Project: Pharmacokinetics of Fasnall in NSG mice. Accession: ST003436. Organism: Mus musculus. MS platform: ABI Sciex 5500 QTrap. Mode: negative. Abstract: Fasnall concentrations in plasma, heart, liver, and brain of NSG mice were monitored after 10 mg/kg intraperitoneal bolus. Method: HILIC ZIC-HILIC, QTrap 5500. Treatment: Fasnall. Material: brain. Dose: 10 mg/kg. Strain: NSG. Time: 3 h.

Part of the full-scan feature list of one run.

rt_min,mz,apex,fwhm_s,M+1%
0.83,253.217,8.2e2,10,-
1.18,78.960,5.8e2,5,-
1.34,255.230,1.7e6,15,-
1.37,253.217,2.7e5,15,-
1.37,269.249,6.6e4,15,-
1.41,227.202,7.3e4,16,-
1.46,143.108,4.8e4,14,-
2.45,227.202,1.7e3,32,-
2.58,78.960,4.7e2,20,-
2.61,88.052,1.8e4,22,-
2.65,73.030,5.7e4,16,-
3.08,87.009,1.2e7,14,-
3.08,71.014,2.6e5,10,-
3.32,44.998,1.3e6,123,-
3.32,59.014,7.5e5,65,-
3.66,62.033,3.2e6,75,-
3.69,147.045,2.5e5,14,-
3.92,78.960,1.8e2,20,-
4.11,78.960,2.2e2,8,-
4.49,78.960,4.9e4,14,-
4.49,408.011,9.2e2,12,-
4.51,78.960,5.0e4,9,-
4.86,408.011,1.3e3,11,-
4.93,120.012,6.2e3,6,-
5.17,120.012,1.0e4,10,-
5.28,78.960,7.4e3,7,-
5.36,78.960,2.6e4,5,-
5.39,78.960,3.0e4,7,-
5.39,408.011,2.2e4,14,-
5.45,78.960,2.3e4,7,-
5.47,78.960,2.1e4,7,-
5.59,120.012,1.3e4,7,-
5.59,78.960,5.6e3,7,-
5.71,78.960,2.1e3,11,-
5.86,120.012,7.4e4,10,-
5.89,99.009,1.2e3,23,-
5.93,272.900,5.1e4,12,-
5.96,78.960,1.6e3,17,-
6.00,73.033,1.8e4,12,-
6.03,78.960,4.9e3,8,-
6.13,78.960,2.9e4,6,-
6.13,408.011,1.7e4,14,-
6.17,78.960,2.8e4,6,-
6.20,102.056,8.8e6,12,-
6.20,128.035,2.6e6,12,-
6.24,408.011,1.6e4,8,-
6.27,78.960,1.8e4,8,-
6.33,79.957,1.2e7,16,-
6.37,78.960,5.0e3,8,-
6.37,87.009,2.1e3,20,-
6.37,408.011,1.7e3,12,-
6.47,88.040,3.1e6,14,-
6.47,115.004,7.9e5,14,-
6.50,78.960,1.3e3,12,-
6.66,73.033,3.7e5,10,-
6.66,99.009,4.9e4,12,-
7.01,120.012,7.0e3,20,-
7.01,78.960,1.1e3,8,-
7.18,115.004,2.9e6,6,-
7.18,71.014,8.7e5,8,-
7.21,115.004,2.9e6,6,-
7.25,71.014,9.7e5,15,-
7.28,78.960,6.6e2,15,-
7.56,120.012,5.7e3,23,-
8.31,99.009,9.1e2,6,-
8.37,71.014,1.6e4,22,-
8.58,111.009,1.4e6,34,-
8.86,173.009,1.5e5,38,-
